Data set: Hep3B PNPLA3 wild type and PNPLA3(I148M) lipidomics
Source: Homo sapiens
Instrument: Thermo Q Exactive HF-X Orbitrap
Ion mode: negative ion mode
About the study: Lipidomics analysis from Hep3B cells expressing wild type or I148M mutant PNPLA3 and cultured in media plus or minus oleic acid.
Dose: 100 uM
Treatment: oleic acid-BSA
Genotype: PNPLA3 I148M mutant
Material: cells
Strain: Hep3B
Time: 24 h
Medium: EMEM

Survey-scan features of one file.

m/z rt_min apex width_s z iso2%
248.928 19.44 3.9e4 13 - -
727.600 19.46 5.2e4 28 - -
299.259 19.46 4.2e4 22 - -
1592.375 19.49 5.4e4 7 1 -
1466.012 19.49 5.3e4 7 - -
288.140 19.49 4.2e4 58 - -
995.877 19.50 1.8e5 5 1 22
1375.964 19.50 1.3e5 11 1 33
757.647 19.52 5.2e4 84 - -
777.634 19.52 3.9e4 9 - -
843.592 19.52 3.9e4 5 - -
611.562 19.53 1.6e5 83 - -
1013.826 19.53 6.9e4 18 1 -
1585.951 19.53 6.6e4 11 1 -
214.367 19.53 6.6e4 21 - -
713.495 19.55 1.2e5 12 2 -
584.533 19.55 1.1e5 45 1 -
1294.125 19.55 4.4e4 4 - -
1478.007 19.56 2.8e5 26 - -
541.484 19.56 9.2e4 10 1 -
700.487 19.56 4.1e4 10 - -
1653.940 19.56 3.8e4 6 - -
527.467 19.58 3.8e5 92 - -
1517.964 19.58 1.1e5 14 1 -
580.576 19.58 8.2e4 82 - -
229.905 19.58 5.3e4 27 - -
299.919 19.59 3.8e5 45 - -
1611.965 19.59 7.9e4 10 - -
1491.954 19.59 4.5e4 13 1 -
727.506 19.61 5.7e4 11 - -
290.866 19.61 4.3e4 11 - -
443.063 19.61 4.1e4 5 - -
539.505 19.61 3.9e4 16 - -
726.503 19.62 1.3e5 11 2 -
1543.980 19.62 1.2e5 10 1 42
1519.970 19.62 5.5e4 12 - -
229.108 19.62 4.6e4 16 - -
407.169 19.64 9.6e4 92 - -
559.440 19.64 4.8e4 111 - -
1612.970 19.64 4.4e4 13 - -
460.118 19.64 4.1e4 30 - -
249.029 19.65 1.8e5 8 - -
220.877 19.65 1.0e5 53 - -
214.371 19.65 9.0e4 35 - -
285.032 19.65 5.4e4 38 - -
1007.897 19.65 4.5e4 44 - -
378.918 19.67 3.7e5 32 - -
848.771 19.67 2.2e5 5 1 -
248.984 19.67 1.0e5 16 - -
224.880 19.67 7.3e4 39 - -
226.971 19.67 4.4e4 37 - -
396.891 19.67 4.0e4 6 - -
300.902 19.67 4.0e4 20 - -
265.937 19.67 3.8e4 16 - -
357.011 19.68 6.2e4 17 - -
471.404 19.68 5.9e4 54 - -
224.999 19.68 4.1e4 21 - -
267.010 19.70 1.5e5 38 - -
248.941 19.70 1.0e5 35 - -
873.719 19.70 7.8e4 6 - -
330.993 19.70 6.8e4 13 - -
328.980 19.70 5.1e4 16 - -
373.050 19.70 4.7e4 49 - -
268.954 19.70 4.6e4 84 - -
874.786 19.70 4.5e4 6 - -
297.162 19.70 4.0e4 106 - -
332.922 19.71 1.4e5 32 - -
238.932 19.71 1.3e5 34 - -
227.092 19.71 7.3e4 9 - -
218.878 19.71 6.6e4 41 - -
372.902 19.71 5.7e4 16 - -
221.878 19.73 7.7e4 19 - -
1415.995 19.73 7.6e4 14 1 -
396.968 19.73 4.9e4 35 - -
215.005 19.73 4.4e4 22 - -
691.697 19.73 4.0e4 22 - -
431.030 19.73 3.8e4 29 - -
949.750 19.74 2.0e5 5 1 23
1442.010 19.74 1.5e5 12 1 49
317.951 19.74 7.3e4 20 - -
308.916 19.74 5.9e4 21 - -
429.150 19.76 4.6e4 12 - -
597.546 19.76 4.4e4 13 - -
280.966 19.76 3.8e4 33 - -
204.970 19.77 2.0e5 33 - -
250.108 19.77 1.2e5 28 - -
247.820 19.77 1.0e5 34 - -
923.736 19.77 8.8e4 4 - -
248.993 19.77 6.9e4 11 - -
608.607 19.77 6.5e4 48 - -
266.932 19.77 6.0e4 12 - -
464.955 19.77 5.0e4 20 - -
462.880 19.77 4.9e4 22 - -
231.985 19.77 4.8e4 29 - -
328.903 19.77 4.0e4 31 - -
664.670 19.77 4.0e4 9 - -
223.028 19.77 4.0e4 72 - -
342.053 19.77 3.9e4 13 - -
334.997 19.79 1.5e5 36 - -
400.909 19.79 1.4e5 20 - -
402.985 19.79 1.3e5 20 - -
248.980 19.79 1.2e5 19 - -
211.097 19.79 7.3e4 45 - -
368.889 19.79 5.7e4 21 - -
371.045 19.79 5.3e4 12 - -
265.951 19.79 5.2e4 22 - -
298.957 19.79 4.6e4 34 - -
326.905 19.79 4.5e4 13 - -
899.736 19.79 4.4e4 6 - -
210.969 19.79 4.1e4 17 - -
348.954 19.80 1.1e5 16 - -
1294.127 19.80 1.0e5 5 1 -
394.892 19.80 6.0e4 18 - -
367.961 19.80 5.8e4 11 - -
1468.026 19.80 5.4e4 9 1 -
430.929 19.80 5.1e4 20 - -
453.926 19.80 4.2e4 19 - -
468.896 19.82 8.6e4 25 - -
333.938 19.82 8.2e4 30 - -
401.925 19.82 7.2e4 9 - -
435.894 19.82 5.3e4 23 - -
472.917 19.82 4.8e4 35 - -
469.913 19.82 4.1e4 7 - -
918.717 19.82 4.0e4 18 - -
446.906 19.83 2.2e5 22 - -
504.936 19.83 2.0e5 6 - -
536.884 19.83 1.4e5 8 - -
306.919 19.83 1.4e5 22 - -
588.898 19.83 1.1e5 7 - -
470.972 19.83 1.0e5 10 - -
442.894 19.83 7.7e4 8 - -
798.605 19.83 5.1e4 6 - -
737.580 19.83 5.1e4 5 1 -
488.893 19.83 4.9e4 14 - -
498.917 19.83 4.5e4 7 - -
504.865 19.83 4.3e4 5 - -
248.713 19.83 4.1e4 23 - -
813.598 19.85 1.4e5 7 - -
656.885 19.85 8.3e4 6 - -
296.893 19.85 4.3e4 34 - -
240.928 19.85 4.2e4 34 - -
606.947 19.85 4.1e4 5 - -
578.868 19.85 3.9e4 6 - -
763.607 19.85 3.9e4 5 - -
374.907 19.86 1.1e5 10 - -
538.960 19.86 9.0e4 10 - -
455.411 19.86 6.1e4 106 - -
793.629 19.86 5.7e4 8 1 -
522.914 19.86 5.6e4 6 - -
510.881 19.86 5.5e4 5 - -
715.611 19.86 5.1e4 9 - -
640.596 19.86 5.0e4 25 - -
288.140 19.86 4.3e4 6 - -
443.062 19.88 4.3e4 5 - -
714.623 19.88 4.0e4 12 - -
216.879 19.89 9.2e4 40 - -
214.368 19.89 7.5e4 7 - -
748.620 19.89 4.2e4 7 - -
219.878 19.91 1.2e5 40 - -
1457.138 19.91 3.8e4 8 - -
1403.994 19.92 2.4e5 13 1 36
248.969 19.92 1.0e5 9 - -
271.228 19.92 6.9e4 6 - -
965.737 19.92 5.0e4 5 - -
210.969 19.92 4.8e4 20 - -
387.102 19.92 4.1e4 41 - -
949.751 19.95 2.0e5 5 1 -
222.878 19.95 1.5e5 41 - -
607.604 19.95 1.4e5 121 - -
328.998 19.95 5.7e4 8 - -
229.937 19.95 4.0e4 30 - -
286.027 19.97 2.7e5 36 - -
202.928 19.97 2.2e5 58 - -
330.993 19.97 7.4e4 20 - -
356.144 19.97 6.3e4 34 - -
1407.006 19.97 4.8e4 11 - -
1478.008 19.98 2.5e5 13 1 80
727.510 19.98 1.1e5 8 2 -
430.069 19.98 1.0e5 53 - -
394.892 19.98 4.2e4 10 - -
593.588 20.00 1.9e5 93 1 -
621.619 20.00 1.4e5 95 - -
248.892 20.00 1.3e5 20 - -
1545.994 20.00 8.1e4 12 1 48
1613.981 20.00 5.5e4 9 1 -
1519.978 20.00 4.9e4 10 1 -
443.062 20.01 5.0e4 5 - -
326.187 20.01 4.8e4 23 - -
798.606 20.01 4.4e4 5 - -
514.893 20.03 9.5e4 8 - -
386.940 20.03 6.0e4 11 - -
330.036 20.03 4.0e4 20 - -
813.598 20.04 1.8e5 7 - -
536.884 20.04 1.3e5 7 - -
735.581 20.04 1.3e5 6 1 -
588.897 20.04 9.4e4 7 - -
374.907 20.04 9.1e4 7 - -
477.161 20.04 6.3e4 19 - -
442.894 20.04 6.1e4 7 - -
656.886 20.04 6.1e4 5 - -
